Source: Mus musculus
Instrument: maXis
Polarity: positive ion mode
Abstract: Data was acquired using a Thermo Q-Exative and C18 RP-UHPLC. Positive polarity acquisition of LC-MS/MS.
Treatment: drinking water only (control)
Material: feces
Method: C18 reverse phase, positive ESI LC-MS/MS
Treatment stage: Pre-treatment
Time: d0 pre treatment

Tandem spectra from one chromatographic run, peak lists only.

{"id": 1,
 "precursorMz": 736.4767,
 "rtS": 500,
 "mzs": [115.0799,147.1137,231.1078,266.8961,267.1819,270.1896,302.1796,329.2518,344.9713,370.9914,389.2610,397.2835,455.3082,583.1512,707.9861,734.5364,734.9028,736.4714],
 "intensities": [11,13,12,12,14,12,14,12,13,12,13,12,11,14,12,13,16,100]}

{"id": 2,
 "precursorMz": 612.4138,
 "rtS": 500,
 "mzs": [106.9459,117.0911,184.0294,273.1845,301.1369,326.8143,328.2426,333.2789,335.1469,354.1740,360.2532,384.9546,437.2300,460.2805,506.2997,556.6996,607.8571,612.4114],
 "intensities": [10,20,11,10,12,10,10,13,10,10,11,10,10,15,12,10,11,100]}

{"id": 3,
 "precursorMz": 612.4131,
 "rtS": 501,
 "mzs": [135.0114,184.0215,195.0944,222.9075,281.8914,283.2047,300.8855,327.2533,358.0686,407.1475,425.1400,543.3339,563.3713,565.2272,587.3698,605.6201,610.3628,612.4129],
 "intensities": [9,10,9,9,10,9,9,9,9,9,10,11,10,8,9,10,9,100]}

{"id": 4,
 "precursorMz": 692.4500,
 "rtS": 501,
 "mzs": [99.0785,113.0567,117.0923,137.0098,164.9204,175.1325,186.1175,226.9556,234.1756,332.2023,334.8781,353.2548,402.6592,451.7019,483.2592,663.9784,686.8524,692.4486],
 "intensities": [8,7,9,8,8,7,7,12,10,8,7,7,8,9,8,8,14,100]}

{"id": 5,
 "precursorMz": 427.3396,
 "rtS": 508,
 "mzs": [90.9779,150.0533,166.9255,208.1079,259.2390,293.1736,301.2142,313.2060,324.3255,325.2606,331.2191,361.1487,369.2251,373.2263,415.8703,425.3353,425.5102,427.3363],
 "intensities": [9,8,9,8,8,7,8,9,16,9,11,9,8,10,8,8,8,100]}

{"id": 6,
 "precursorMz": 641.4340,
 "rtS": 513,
 "mzs": [162.9958,359.2089,373.2561,386.8605,398.9297,437.1828,447.3051,472.9962,504.2979,506.3446,512.6761,528.7982,558.7748,581.0650,615.8627,618.0551,639.3924,641.4333],
 "intensities": [7,5,8,5,5,6,5,5,6,5,6,5,9,6,6,7,12,100]}

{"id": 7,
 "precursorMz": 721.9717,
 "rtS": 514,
 "mzs": [117.0902,135.0992,165.0786,242.8493,313.9976,327.2271,328.2463,343.1977,345.2373,402.8703,433.2404,453.7911,460.1485,521.3395,545.3556,698.4456,719.1177,721.9664],
 "intensities": [25,16,18,27,18,19,17,17,18,16,36,20,18,23,24,19,19,100]}

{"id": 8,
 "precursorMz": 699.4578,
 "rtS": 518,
 "mzs": [113.1304,175.1383,177.1663,184.0913,184.8905,297.1174,327.2202,436.9553,454.0235,477.3157,535.3550,551.6870,563.3795,606.0690,653.7234,670.9448,691.8878,699.4532],
 "intensities": [8,9,9,9,12,9,13,8,8,8,8,9,9,8,10,14,9,100]}

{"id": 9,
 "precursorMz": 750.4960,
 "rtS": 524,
 "mzs": [121.0742,141.0179,149.1367,184.8857,191.1797,197.1547,229.0487,259.1910,317.1553,344.7980,439.2659,528.8311,563.3858,721.9791,743.0808,747.4713,748.0204,750.4940],
 "intensities": [9,7,8,7,9,7,12,8,8,8,9,8,8,12,9,9,8,100]}

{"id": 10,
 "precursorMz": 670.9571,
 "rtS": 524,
 "mzs": [99.0786,158.0696,177.1113,207.9531,255.1531,256.1595,279.1979,330.0465,343.2167,397.7361,410.2986,445.2904,600.8356,623.0182,639.9128,651.3741,668.7558,670.9576],
 "intensities": [7,6,6,5,6,5,5,5,5,6,7,6,6,5,5,5,10,100]}

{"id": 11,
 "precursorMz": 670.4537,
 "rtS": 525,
 "mzs": [90.9760,115.0779,118.0981,148.9279,173.0813,176.1416,382.8208,413.1907,416.9492,431.7774,520.4799,541.3896,583.8725,667.3976,668.0568,668.4032,668.7693,670.4513],
 "intensities": [6,8,6,5,6,5,6,5,5,7,6,6,6,10,6,7,9,100]}

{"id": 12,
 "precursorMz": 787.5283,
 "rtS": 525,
 "mzs": [158.9624,175.1325,177.1165,193.1528,208.9720,244.8425,335.1729,397.0068,437.1933,482.7831,513.3162,520.7596,535.1401,558.3480,575.3344,785.5214,785.8214,787.5273],
 "intensities": [11,11,12,14,10,12,10,11,10,9,12,9,11,11,9,13,11,100]}

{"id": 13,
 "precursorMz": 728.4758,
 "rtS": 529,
 "mzs": [117.0590,157.1012,184.8909,194.0545,321.0364,344.8093,381.2198,383.1475,419.2580,505.2855,505.3704,515.7646,565.3406,623.4148,664.4218,680.1012,719.6462,728.4770],
 "intensities": [10,12,13,11,9,10,10,12,16,15,11,10,11,10,12,11,11,100]}

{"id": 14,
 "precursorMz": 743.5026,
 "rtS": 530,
 "mzs": [87.0431,90.9759,117.0924,131.0788,215.0910,300.8956,327.2192,381.1613,427.0560,437.3050,447.3013,628.4625,679.4812,683.4279,706.3698,737.3465,740.4808,743.5007],
 "intensities": [14,12,13,12,12,12,12,11,12,12,14,11,11,14,13,14,16,100]}

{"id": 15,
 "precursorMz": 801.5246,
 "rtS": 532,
 "mzs": [103.0392,115.0778,137.1144,164.0992,197.1180,331.2207,343.2234,402.7903,410.8295,446.1624,448.2897,469.2892,552.7478,651.4235,769.0097,774.0065,799.4805,801.5256],
 "intensities": [11,10,12,8,9,9,9,9,10,9,9,9,9,9,11,10,22,100]}

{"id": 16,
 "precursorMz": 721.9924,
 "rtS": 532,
 "mzs": [80.0542,90.9759,215.1988,226.9530,257.7842,291.2326,300.8817,301.1748,308.0305,353.6916,378.9869,391.2048,576.3925,578.8626,619.3554,674.1226,717.7214,721.9886],
 "intensities": [15,16,17,14,15,15,19,17,15,14,14,15,15,15,15,15,16,100]}

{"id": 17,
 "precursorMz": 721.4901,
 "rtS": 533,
 "mzs": [103.0412,108.0900,117.0924,137.1027,159.1433,201.1378,221.0147,245.1844,327.1881,333.8162,360.7778,410.2333,438.1949,474.1681,484.2686,633.0854,718.1634,721.4884],
 "intensities": [8,10,9,8,8,10,8,10,8,8,8,9,8,8,8,8,9,100]}

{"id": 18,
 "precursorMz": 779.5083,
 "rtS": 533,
 "mzs": [101.0970,157.1209,158.9703,173.0731,186.1118,215.1463,219.2185,247.1775,313.1983,377.9349,426.7597,577.3569,722.1538,728.4929,737.4972,751.0393,771.9784,779.5126],
 "intensities": [8,8,8,7,6,7,7,8,6,7,8,6,6,7,9,7,9,100]}

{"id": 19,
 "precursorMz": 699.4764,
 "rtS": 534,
 "mzs": [89.0558,177.0474,180.0864,184.0642,184.8897,225.1448,244.8639,285.0674,315.2034,321.2462,377.1624,382.8186,389.2465,520.3067,639.4137,674.7606,685.4246,699.4741],
 "intensities": [6,5,7,6,8,6,6,5,5,6,5,5,6,5,7,5,5,100]}

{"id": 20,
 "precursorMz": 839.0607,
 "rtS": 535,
 "mzs": [115.0735,196.0226,200.9716,261.9373,289.1263,328.2282,331.2134,389.2432,443.1568,447.2969,595.5201,612.4324,767.1475,808.9993,837.5116,837.5336,837.5449,839.0586],
 "intensities": [18,16,16,15,17,16,15,22,17,16,15,16,15,18,18,25,15,100]}

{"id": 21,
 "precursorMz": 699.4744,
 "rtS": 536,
 "mzs": [133.0916,175.1270,177.1083,186.1199,331.1990,336.8413,367.2294,387.2280,389.2499,410.2696,439.2650,447.2908,449.8484,481.2853,504.7086,506.3388,679.4554,699.4751],
 "intensities": [4,4,3,3,4,4,3,5,5,3,4,4,3,4,3,4,6,100]}

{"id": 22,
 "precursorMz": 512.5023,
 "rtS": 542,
 "mzs": [102.0929,106.0863,111.1223,131.0833,180.0038,228.2334,237.0232,242.8523,256.2628,257.2668,257.2961,275.2750,283.2635,284.2659,311.2923,314.0469,378.1669,512.5015],
 "intensities": [21,8,7,7,7,18,9,8,100,16,7,8,85,15,17,7,8,60]}

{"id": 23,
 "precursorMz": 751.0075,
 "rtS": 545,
 "mzs": [103.0412,133.0882,144.0753,186.1277,244.1489,325.1667,331.2107,345.2187,484.8068,534.3531,539.3091,578.8769,630.4272,714.5984,747.1545,747.8195,749.4740,751.0132],
 "intensities": [10,11,19,11,11,14,15,12,11,11,10,10,11,11,11,25,14,100]}

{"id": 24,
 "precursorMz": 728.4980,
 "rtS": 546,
 "mzs": [103.0371,117.0932,148.9713,157.1034,158.0791,175.1309,266.9251,331.2118,349.1688,357.2107,541.8372,569.3738,621.4241,633.4857,715.6613,723.4683,725.9407,728.4953],
 "intensities": [5,5,5,5,5,5,5,5,5,5,6,5,8,5,5,6,5,100]}

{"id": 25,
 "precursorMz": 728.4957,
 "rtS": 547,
 "mzs": [81.0712,117.0904,124.0803,184.8907,195.7776,313.2017,329.2011,331.2106,338.7081,383.2362,447.2885,490.7361,564.3691,696.5024,704.0778,726.3422,726.4525,728.4948],
 "intensities": [2,3,2,3,2,3,4,2,2,3,4,2,3,3,2,3,3,100]}

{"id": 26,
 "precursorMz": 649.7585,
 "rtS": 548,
 "mzs": [89.0576,144.0817,175.1412,177.1151,184.8892,197.0788,327.2275,331.2293,447.2775,455.9644,475.3070,515.0776,520.3472,525.3292,535.3321,585.8713,647.1023,649.7609],
 "intensities": [21,35,16,24,16,17,16,16,16,15,15,15,16,16,24,17,16,100]}

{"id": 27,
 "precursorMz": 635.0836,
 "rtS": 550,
 "mzs": [79.0629,86.0942,90.9796,108.0858,117.0938,157.1172,158.9688,184.8960,186.1198,367.2253,389.2258,409.7542,417.2366,447.2906,516.8658,518.3312,633.4307,635.0838],
 "intensities": [11,11,12,11,17,10,10,13,12,11,14,11,10,11,11,12,13,100]}

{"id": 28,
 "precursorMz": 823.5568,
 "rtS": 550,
 "mzs": [115.0841,218.0074,248.9655,295.2221,373.2115,447.2855,463.2877,487.3268,563.3702,586.0734,621.4139,650.0995,713.4720,817.0764,820.5396,820.8449,821.5864,823.5550],
 "intensities": [6,6,6,6,6,6,7,8,7,6,9,6,6,6,6,10,6,100]}

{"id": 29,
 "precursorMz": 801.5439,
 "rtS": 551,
 "mzs": [87.0820,133.0835,166.1273,179.1139,188.1085,205.0188,219.1801,291.2121,420.2673,425.7747,447.2814,513.8196,517.3315,542.3231,563.3671,614.4175,678.1209,801.5404],
 "intensities": [5,7,4,4,4,4,5,4,6,5,5,5,4,4,4,7,5,100]}

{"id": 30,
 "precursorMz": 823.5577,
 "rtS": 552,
 "mzs": [99.0783,157.1059,183.0059,197.1067,233.1673,271.2034,285.2552,300.8435,329.0605,429.2809,438.2862,527.3450,532.6768,613.9052,757.1586,820.5285,820.8558,823.5498],
 "intensities": [18,14,14,14,15,14,15,14,14,14,19,15,14,16,13,59,24,100]}
